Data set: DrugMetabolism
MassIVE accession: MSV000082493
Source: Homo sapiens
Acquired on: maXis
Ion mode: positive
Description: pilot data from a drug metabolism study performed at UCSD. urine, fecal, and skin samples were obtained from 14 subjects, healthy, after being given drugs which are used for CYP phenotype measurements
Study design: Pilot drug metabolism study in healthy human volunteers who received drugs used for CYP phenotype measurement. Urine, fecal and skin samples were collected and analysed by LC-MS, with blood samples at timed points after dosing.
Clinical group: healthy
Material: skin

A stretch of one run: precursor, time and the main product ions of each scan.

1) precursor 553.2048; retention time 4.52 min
553.205 100
551.655 11
551.567 6
551.321 16
550.644 3
550.317 3
431.167 3
388.305 3
333.094 5
133.082 2

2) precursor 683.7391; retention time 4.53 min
683.734 100
682.079 19
681.744 18
681.388 6
367.144 10
366.141 27
365.135 18
338.108 12
337.102 13
133.083 8

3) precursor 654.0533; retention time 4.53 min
654.047 100
652.393 17
652.041 8
451.237 5
353.179 5
337.106 9
221.135 4
177.113 6
166.089 7
133.084 7

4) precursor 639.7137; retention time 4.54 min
639.708 100
638.043 14
637.706 22
637.366 18
365.136 8
291.230 6
177.111 9
163.071 6
133.083 10
89.055 6

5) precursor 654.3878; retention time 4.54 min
654.383 100
652.724 18
652.389 32
652.043 22
365.135 8
232.131 8
177.111 10
133.082 17
124.077 8
89.055 9

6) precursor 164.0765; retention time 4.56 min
164.077 36
106.033 12
105.029 100

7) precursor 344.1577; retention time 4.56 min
164.076 11
163.073 100
105.029 14

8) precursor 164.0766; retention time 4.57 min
164.077 32
106.032 11
105.029 100

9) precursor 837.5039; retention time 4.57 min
837.500 100
835.520 12
835.017 13
834.488 3
291.232 2
265.162 2
247.204 1
177.109 4
133.082 4
89.054 3

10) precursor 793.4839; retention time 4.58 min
793.473 100
791.496 13
790.990 14
790.466 5
291.229 5
247.204 3
221.137 3
177.110 9
133.083 10
89.055 5

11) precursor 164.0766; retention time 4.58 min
164.077 40
106.033 15
105.029 100

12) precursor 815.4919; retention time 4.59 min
815.486 100
813.507 13
813.003 16
812.476 5
291.233 3
265.163 3
221.138 3
177.110 5
133.083 8
89.055 4

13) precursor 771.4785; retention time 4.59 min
769.483 84
768.978 100
768.451 28
291.232 40
265.165 27
221.138 46
199.124 21
177.110 60
133.083 75
89.055 40

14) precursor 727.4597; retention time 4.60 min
725.458 58
724.954 71
291.230 35
265.163 29
243.151 31
221.137 51
199.124 30
177.110 72
133.083 100
89.054 44

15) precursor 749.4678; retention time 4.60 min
747.467 74
746.967 81
746.437 48
291.232 52
247.204 39
221.138 47
199.126 31
177.110 80
133.083 100
89.054 53

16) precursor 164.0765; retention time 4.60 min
164.076 39
106.033 7
105.030 100

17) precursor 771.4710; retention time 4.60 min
771.460 100
769.482 13
768.979 15
768.455 5
291.233 4
221.139 5
199.124 2
177.110 8
133.082 10
89.055 5

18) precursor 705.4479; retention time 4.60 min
366.140 20
365.137 100

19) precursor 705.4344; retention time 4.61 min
703.442 6
702.943 8
366.140 20
365.136 100
177.111 5
133.083 6

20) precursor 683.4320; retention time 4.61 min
681.430 58
680.927 79
680.399 34
291.232 46
265.163 32
243.151 36
221.137 59
177.111 76
133.083 100
89.055 46

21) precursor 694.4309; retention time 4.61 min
694.431 70
291.230 47
276.157 45
247.204 47
210.117 47
188.102 42
177.111 63
166.089 41
133.082 100
89.055 70

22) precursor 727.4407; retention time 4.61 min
727.434 100
725.458 9
724.957 9
724.429 3
291.231 5
221.138 3
177.110 6
155.096 2
133.082 6
89.055 4

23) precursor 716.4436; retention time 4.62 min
716.443 51
713.910 53
713.411 51
291.232 61
254.143 54
210.116 34
177.109 54
144.074 37
133.083 100
89.055 60

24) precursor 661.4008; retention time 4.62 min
661.395 100
659.417 8
658.915 10
658.389 3
291.231 3
221.138 5
199.125 3
177.111 8
133.082 8
89.055 4

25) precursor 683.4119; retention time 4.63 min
683.409 100
681.428 6
680.928 8
680.399 4
291.232 3
247.205 2
221.138 3
177.110 5
133.083 6
89.055 3

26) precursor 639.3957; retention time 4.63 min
637.405 54
636.900 86
636.373 40
291.231 43
247.206 30
243.152 29
221.138 37
177.110 79
133.083 100
89.055 48

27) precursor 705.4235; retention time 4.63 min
705.422 100
703.442 8
702.940 12
702.410 2
365.135 8
291.232 3
221.138 3
177.111 3
133.082 5
89.055 3

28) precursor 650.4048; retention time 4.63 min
647.870 44
647.365 57
451.231 36
291.231 38
247.204 34
188.102 37
177.111 59
166.088 54
133.083 100
89.054 72

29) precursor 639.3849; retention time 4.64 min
639.382 100
637.405 7
636.902 7
636.373 3
628.391 2
291.231 2
221.138 3
177.110 5
133.083 5
89.055 3

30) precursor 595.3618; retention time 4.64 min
595.356 100
593.377 4
592.874 4
592.347 3
291.232 3
221.137 4
199.123 3
177.110 5
133.083 6
89.055 4

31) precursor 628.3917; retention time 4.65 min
625.857 71
625.362 71
451.233 45
407.205 42
291.231 58
188.103 54
177.110 93
166.088 62
133.083 100
89.055 68

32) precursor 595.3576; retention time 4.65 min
595.356 100
593.378 4
592.875 6
592.348 3
291.233 2
221.137 2
199.124 2
177.110 4
133.083 5
89.055 3

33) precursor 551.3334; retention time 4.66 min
551.330 100
549.351 2
548.827 3
548.317 3
291.232 2
221.138 3
199.123 3
177.110 5
133.082 6
89.054 3

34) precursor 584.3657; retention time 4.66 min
581.831 50
581.332 82
291.233 51
210.114 45
188.101 52
177.109 52
166.088 54
144.074 38
133.083 100
89.055 68

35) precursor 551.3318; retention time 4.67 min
551.330 100
549.350 3
548.841 3
548.322 2
540.336 2
221.136 2
177.110 4
165.088 2
133.082 5
89.055 4

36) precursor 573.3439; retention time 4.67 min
573.343 100
571.356 4
571.006 4
570.859 4
570.669 4
570.332 3
177.111 4
133.083 5
121.060 2
89.055 2

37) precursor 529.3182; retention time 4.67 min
529.317 100
527.318 3
526.813 2
526.644 2
526.306 3
247.208 2
177.111 4
165.088 2
133.083 5
89.055 4

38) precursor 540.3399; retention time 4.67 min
537.312 48
495.256 46
451.236 36
407.206 50
291.232 34
247.204 33
188.100 44
166.088 36
133.082 51
89.055 100

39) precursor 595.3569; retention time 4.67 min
595.356 100
593.374 4
592.874 4
592.349 3
584.366 2
291.232 2
221.140 2
177.109 2
133.083 5
89.054 3

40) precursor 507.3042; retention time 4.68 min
507.304 100
505.310 2
504.801 3
504.294 3
429.320 9
221.138 2
177.111 5
133.083 4
121.061 3
89.055 4

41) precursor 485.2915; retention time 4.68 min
485.291 100
482.786 3
482.285 5
407.336 4
291.232 2
165.089 3
155.100 2
133.083 4
121.061 4
89.056 2

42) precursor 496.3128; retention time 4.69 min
496.308 42
493.290 28
407.202 24
177.110 29
165.091 27
144.074 28
133.083 100
121.060 31
89.055 48
85.094 40

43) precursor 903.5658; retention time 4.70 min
903.564 100
901.632 1
901.549 1
901.501 1
900.617 1
900.517 1
899.612 3

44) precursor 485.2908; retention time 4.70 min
485.291 100
483.311 1
482.948 3
482.779 3
482.279 7
407.339 1
177.111 2
133.084 4
121.060 1
89.055 3

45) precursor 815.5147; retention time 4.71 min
815.512 100
813.563 1
813.498 1
812.570 1
811.552 2
811.424 1
729.410 1
287.141 1
177.113 1
133.082 1

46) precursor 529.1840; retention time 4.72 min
529.182 100
527.313 10
526.975 16
526.813 3
526.642 20
526.311 4
451.361 7
177.111 5
133.086 5
89.054 7

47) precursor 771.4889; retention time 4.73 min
771.485 100
769.469 1
769.356 3
768.979 1
768.520 1
768.445 1
767.560 1
767.509 1
734.961 1
475.304 1

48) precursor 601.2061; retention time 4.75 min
601.205 100
599.365 2
598.391 3
479.166 1
382.098 2
381.095 5
365.137 1
319.228 1
233.077 3
177.109 1

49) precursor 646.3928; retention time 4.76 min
646.392 100
644.495 5
644.421 15
643.909 7
643.442 4
643.388 6
337.105 24
210.114 5
177.112 6
133.079 5

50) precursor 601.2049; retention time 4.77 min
601.204 100
599.357 1
598.389 1
479.166 5
382.097 1
381.092 4
233.078 4
177.111 1
133.082 1
89.054 1

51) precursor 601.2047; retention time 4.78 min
601.204 100
599.407 1
598.405 1
479.169 4
382.100 3
381.095 9
365.135 1
233.077 4
177.109 1
89.053 1

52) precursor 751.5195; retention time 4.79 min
751.517 100
749.949 1
749.503 10
748.942 2
748.570 1
748.494 1
748.441 3
747.558 1
133.080 1
89.056 1

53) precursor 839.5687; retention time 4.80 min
839.570 100
837.547 2
837.482 1
836.618 1
835.622 1

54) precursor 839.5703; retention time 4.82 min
839.568 100
837.561 2
836.618 1
835.610 2
818.594 1

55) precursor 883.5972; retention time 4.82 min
883.594 100
881.652 1
881.583 1
880.648 1
879.644 3
519.328 1

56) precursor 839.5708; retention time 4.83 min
839.568 100
837.601 1
837.543 1
836.611 1
835.617 3

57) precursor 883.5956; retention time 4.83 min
883.596 100
880.642 1
879.642 2

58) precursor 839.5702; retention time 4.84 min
839.570 100
837.558 3
836.619 1
835.611 1

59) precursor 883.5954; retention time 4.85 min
883.596 100
881.573 1
880.657 1
879.634 2

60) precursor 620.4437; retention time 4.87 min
620.443 100
617.424 2
540.004 5
477.991 2

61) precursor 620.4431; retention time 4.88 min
620.443 100
540.004 4

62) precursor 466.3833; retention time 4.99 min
466.383 36
315.290 12
284.179 17
283.175 89
239.147 13
183.210 22
177.111 47
133.082 98
89.055 100
85.096 27

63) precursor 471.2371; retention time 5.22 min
471.238 100
469.364 3
469.315 2
468.348 2
455.361 2
453.342 2
437.351 3
391.278 1
353.248 3
193.090 2

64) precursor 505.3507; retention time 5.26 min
505.350 100
503.376 11
503.344 6
502.379 22
489.359 2
473.054 2
369.308 2
229.196 1
225.110 2
81.026 1

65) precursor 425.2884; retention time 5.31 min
425.288 100
423.180 1
411.369 1
265.251 1
175.147 1
169.160 1

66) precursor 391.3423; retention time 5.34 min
391.348 89
285.281 17
197.226 11
195.120 100
177.113 50
133.082 64
113.126 10
89.055 84
85.097 22
83.080 13

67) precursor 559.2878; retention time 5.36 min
559.291 100
557.389 6
557.339 4
557.294 2
439.339 3
347.251 2
175.132 2
137.104 4
133.079 2
115.073 2

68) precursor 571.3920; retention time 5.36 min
569.398 100
568.404 36
491.295 32
489.293 20
337.107 15
231.163 17
185.117 23
157.106 15
133.080 16
115.071 26

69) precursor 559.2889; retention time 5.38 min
559.289 100
557.443 3
557.378 6
557.344 5
479.392 4
347.254 4
233.076 3
175.137 3
133.084 3
89.055 2

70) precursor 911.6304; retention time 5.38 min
911.627 100
909.557 6
908.614 7
908.564 6
907.684 6
907.612 13
907.574 8
559.286 6
451.291 4
415.262 4

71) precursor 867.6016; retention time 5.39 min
867.602 100
865.591 4
865.529 3
864.600 5
864.506 6
863.604 8
863.533 6
559.294 4
552.317 8
551.318 29

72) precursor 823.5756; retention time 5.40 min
823.574 100
821.554 1
821.508 1
820.983 1
820.652 1
820.504 3
819.625 2
819.498 3
513.364 1
89.055 1

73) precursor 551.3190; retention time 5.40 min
551.320 100
549.376 8
549.305 10
548.352 3
478.258 3
477.241 2
449.247 2
286.224 2
259.159 2
235.187 2

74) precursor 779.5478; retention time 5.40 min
779.549 100
777.516 1
776.594 1
776.526 1
776.470 2
775.605 2
775.541 1
775.476 2
365.136 1
133.084 1

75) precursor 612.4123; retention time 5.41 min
612.413 100
610.435 4
610.355 4
609.841 3
609.439 3
609.398 4
609.343 4
215.145 3
175.129 3
117.088 3

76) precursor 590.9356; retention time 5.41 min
589.408 54
589.372 40
587.400 18
291.217 28
233.173 38
175.131 100
157.121 27
137.104 42
117.087 67
108.082 47

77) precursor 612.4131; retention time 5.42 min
612.415 100
610.391 2
609.908 2
609.424 4
609.338 2
535.313 2
371.241 2
371.099 2
283.261 3
117.084 2

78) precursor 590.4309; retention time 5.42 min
588.420 39
587.412 96
233.176 45
204.155 18
195.151 28
175.132 91
137.103 31
117.088 100
115.076 21
108.084 27

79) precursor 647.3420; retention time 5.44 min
647.341 100
645.476 1
645.397 1
644.465 1
567.451 1
527.397 3
504.295 1
349.185 1
338.107 1
337.104 8

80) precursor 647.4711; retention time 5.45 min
647.471 100
645.435 1
644.591 1
644.458 1
567.389 1
528.394 1
527.389 1
337.105 4

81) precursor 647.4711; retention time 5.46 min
647.471 100
644.413 1
567.453 1
527.392 1
338.106 1
337.104 6
117.085 1

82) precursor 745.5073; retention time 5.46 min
745.508 100
743.964 1
743.565 2
743.460 2
742.541 1
742.458 1
741.569 2
741.464 1
309.276 1
269.177 1

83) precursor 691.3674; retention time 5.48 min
691.366 100
689.524 1
689.437 2
688.510 3
688.434 3
687.423 1
572.432 1
571.413 4
337.107 1
309.264 2

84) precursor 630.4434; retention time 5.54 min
627.440 26
389.252 27
273.186 33
244.167 27
215.144 58
186.122 100
175.133 53
157.100 36
117.087 63
81.024 34

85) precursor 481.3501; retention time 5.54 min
481.355 100
479.385 3
479.328 7
478.390 3
464.377 4
439.313 2
325.302 2
241.043 2
117.099 2
105.025 2

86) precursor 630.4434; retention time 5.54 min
627.442 32
563.376 25
273.186 23
244.163 35
215.145 63
186.123 100
175.132 53
157.102 44
117.088 55
81.026 25

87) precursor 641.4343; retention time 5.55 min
641.435 100
639.448 4
638.495 2
503.301 4
447.291 3
391.315 2
233.176 3
215.144 2
186.121 5
175.126 2

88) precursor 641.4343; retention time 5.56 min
641.436 100
639.448 4
639.387 4
638.515 2
638.464 3
638.419 2
337.102 3
273.190 3
231.163 2
117.088 3

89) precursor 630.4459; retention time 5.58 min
627.444 57
505.328 25
273.188 35
215.142 51
186.122 100
175.131 42
157.108 30
117.086 64
115.073 47
81.027 34

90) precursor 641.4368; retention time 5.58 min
641.434 100
639.451 5
639.399 6
638.438 3
638.399 3
337.106 5
325.194 5
215.147 4
186.123 3
117.088 4

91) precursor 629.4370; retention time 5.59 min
627.899 24
627.401 100
626.404 26
329.191 28
215.144 35
214.135 26
185.116 79
157.100 25
117.085 36
115.072 54

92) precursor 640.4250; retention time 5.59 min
640.427 100
638.449 9
638.419 8
637.469 8
338.110 6
325.197 8
323.151 5
243.156 5
231.061 5
186.121 4

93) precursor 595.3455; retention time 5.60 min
595.350 100
593.382 10
593.335 6
592.399 6
539.278 3
421.346 4
413.378 4
412.363 4
321.138 3
101.055 7

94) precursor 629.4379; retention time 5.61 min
627.918 47
627.409 93
626.913 91
626.411 91
447.299 23
272.175 35
185.114 100
157.122 36
117.087 28
115.070 42

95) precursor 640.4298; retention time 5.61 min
640.427 100
638.603 7
638.481 6
637.500 7
637.427 8
595.453 5
337.103 6
325.195 12
179.141 5
97.098 5

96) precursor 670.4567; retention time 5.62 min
670.456 100
668.516 32
668.480 25
668.118 25
667.785 27
667.584 8
667.509 75
667.449 56
407.205 11
337.108 13

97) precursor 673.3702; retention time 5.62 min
673.370 69
671.769 7
671.469 42
670.959 88
670.846 7
670.456 100
407.200 9
365.129 11
337.101 7
171.101 6

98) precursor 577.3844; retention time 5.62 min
577.385 100
575.866 5
575.413 53
575.336 9
438.231 5
437.230 14
365.136 5
357.266 8
337.100 7
261.110 6

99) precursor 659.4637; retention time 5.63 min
657.484 45
657.419 46
389.252 34
331.233 30
273.187 29
215.144 49
186.121 100
175.129 95
157.119 35
117.087 91

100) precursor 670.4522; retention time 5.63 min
670.459 100
668.516 14
668.445 12
668.399 9
668.119 13
667.788 8
667.512 34
667.452 33
666.458 5
365.135 6
